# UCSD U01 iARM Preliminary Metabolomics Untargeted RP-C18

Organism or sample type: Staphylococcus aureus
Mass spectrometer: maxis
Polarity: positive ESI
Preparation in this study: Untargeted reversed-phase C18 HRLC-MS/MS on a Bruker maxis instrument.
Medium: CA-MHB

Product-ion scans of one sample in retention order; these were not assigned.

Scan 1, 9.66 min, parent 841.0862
[45.959, 19%],
[81.877, 15%],
[87.047, 87%],
[99.087, 20%],
[117.095, 82%],
[147.096, 21%],
[175.137, 39%],
[188.842, 17%],
[191.898, 16%],
[197.123, 17%],
[200.121, 32%],
[201.132, 15%],
[203.133, 100%],
[204.132, 21%],
[229.154, 15%],
[233.177, 24%],
[255.165, 23%],
[261.173, 19%],
[287.180, 15%],
[319.214, 22%],
[417.249, 21%],
[435.296, 15%],
[475.292, 38%],
[515.319, 24%],
[591.385, 28%],
[707.468, 21%],
[765.504, 22%],
[796.566, 20%]

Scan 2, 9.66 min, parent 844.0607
[87.048, 12%],
[88.052, 8%],
[99.081, 6%],
[145.095, 5%],
[175.135, 5%],
[200.121, 19%],
[202.762, 6%],
[203.130, 21%],
[204.134, 5%],
[255.151, 6%],
[256.831, 5%],
[258.162, 5%],
[258.824, 5%],
[261.173, 6%],
[287.692, 7%],
[319.207, 7%],
[341.193, 12%],
[417.249, 7%],
[475.297, 9%],
[515.375, 5%],
[549.018, 5%],
[591.378, 8%],
[785.100, 5%],
[815.041, 6%],
[822.031, 6%],
[824.589, 7%],
[841.587, 7%],
[844.065, 100%]

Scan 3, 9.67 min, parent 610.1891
[149.047, 22%],
[167.056, 30%],
[221.087, 15%],
[225.048, 8%],
[239.097, 70%],
[240.095, 14%],
[241.097, 11%],
[242.112, 9%],
[267.001, 25%],
[268.975, 12%],
[281.050, 12%],
[285.012, 47%],
[286.013, 9%],
[287.007, 14%],
[299.066, 72%],
[300.064, 14%],
[301.062, 11%],
[303.023, 7%],
[344.976, 12%],
[355.072, 100%],
[356.072, 55%],
[357.073, 23%],
[373.080, 12%],
[400.987, 14%],
[402.981, 9%],
[415.040, 15%],
[419.000, 14%],
[420.992, 9%]

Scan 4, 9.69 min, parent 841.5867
[87.047, 100%],
[99.081, 25%],
[117.094, 36%],
[118.092, 22%],
[175.135, 36%],
[177.117, 23%],
[196.137, 25%],
[198.866, 26%],
[200.122, 22%],
[203.133, 67%],
[204.132, 22%],
[229.146, 29%],
[256.822, 23%],
[279.195, 24%],
[313.188, 23%],
[319.213, 29%],
[341.196, 26%],
[358.981, 24%],
[372.258, 33%],
[399.233, 49%],
[401.245, 24%],
[409.277, 31%],
[417.244, 56%],
[430.286, 23%],
[475.288, 42%],
[531.317, 23%],
[534.333, 25%],
[707.468, 33%]

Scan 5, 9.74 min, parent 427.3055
[82.947, 8%],
[88.010, 9%],
[140.076, 11%],
[152.065, 11%],
[157.174, 8%],
[174.014, 12%],
[184.983, 9%],
[190.904, 10%],
[190.968, 10%],
[192.901, 8%],
[198.860, 10%],
[226.012, 9%],
[238.220, 10%],
[240.083, 10%],
[247.951, 9%],
[248.051, 8%],
[268.139, 9%],
[281.851, 8%],
[284.816, 8%],
[301.696, 10%],
[304.031, 10%],
[325.740, 10%],
[341.148, 8%],
[350.266, 8%],
[371.163, 25%],
[400.481, 9%],
[425.283, 8%],
[427.304, 100%]

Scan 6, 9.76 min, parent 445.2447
[55.050, 10%],
[82.950, 13%],
[107.969, 10%],
[125.021, 9%],
[146.024, 9%],
[159.121, 8%],
[162.018, 12%],
[178.905, 10%],
[184.888, 9%],
[192.945, 9%],
[199.168, 10%],
[203.152, 11%],
[212.993, 8%],
[215.063, 9%],
[286.929, 10%],
[302.999, 9%],
[306.813, 10%],
[341.194, 16%],
[353.229, 19%],
[398.108, 12%],
[398.172, 9%],
[399.236, 25%],
[400.257, 9%],
[401.296, 9%],
[411.039, 9%],
[443.143, 9%],
[443.339, 21%],
[445.244, 100%]

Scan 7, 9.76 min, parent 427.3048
[82.945, 7%],
[107.967, 9%],
[175.038, 8%],
[180.871, 9%],
[184.887, 10%],
[184.944, 7%],
[201.806, 7%],
[203.070, 8%],
[205.163, 9%],
[210.124, 8%],
[213.010, 8%],
[243.073, 7%],
[244.128, 9%],
[256.822, 7%],
[261.092, 8%],
[273.165, 8%],
[275.694, 9%],
[296.915, 8%],
[348.330, 9%],
[371.167, 9%],
[372.990, 9%],
[387.225, 9%],
[407.215, 9%],
[425.258, 7%],
[425.302, 7%],
[425.344, 11%],
[425.389, 9%],
[427.302, 100%]

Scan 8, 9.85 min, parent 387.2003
[91.056, 6%],
[105.075, 6%],
[107.968, 6%],
[138.913, 5%],
[149.132, 9%],
[176.064, 5%],
[184.888, 5%],
[184.979, 7%],
[197.010, 6%],
[202.993, 8%],
[203.061, 5%],
[245.228, 6%],
[258.058, 5%],
[259.158, 6%],
[283.138, 7%],
[283.151, 5%],
[283.158, 10%],
[297.339, 5%],
[325.099, 6%],
[327.085, 5%],
[329.158, 6%],
[329.206, 6%],
[341.195, 16%],
[342.206, 14%],
[345.396, 6%],
[385.184, 6%],
[385.258, 19%],
[387.196, 100%]

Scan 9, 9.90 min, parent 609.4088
[87.048, 45%],
[115.080, 31%],
[157.106, 31%],
[186.127, 30%],
[215.144, 30%],
[218.920, 27%],
[256.817, 36%],
[313.023, 27%],
[372.255, 26%],
[385.741, 40%],
[389.247, 29%],
[410.263, 26%],
[429.274, 32%],
[506.336, 36%],
[507.337, 29%],
[525.847, 26%],
[539.335, 27%],
[560.376, 27%],
[588.390, 54%],
[603.904, 41%],
[606.389, 32%],
[609.411, 100%]

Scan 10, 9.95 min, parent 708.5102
[184.889, 8%],
[191.772, 7%],
[200.953, 8%],
[208.887, 7%],
[216.922, 21%],
[226.953, 15%],
[234.891, 7%],
[242.852, 8%],
[300.799, 6%],
[383.142, 8%],
[439.202, 30%],
[440.203, 13%],
[479.272, 7%],
[495.267, 70%],
[495.355, 6%],
[496.267, 21%],
[524.344, 6%],
[551.328, 88%],
[552.331, 42%],
[553.337, 16%],
[607.389, 100%],
[608.392, 49%],
[609.390, 13%],
[663.449, 70%],
[664.454, 40%],
[705.793, 11%],
[706.144, 9%],
[708.514, 7%]
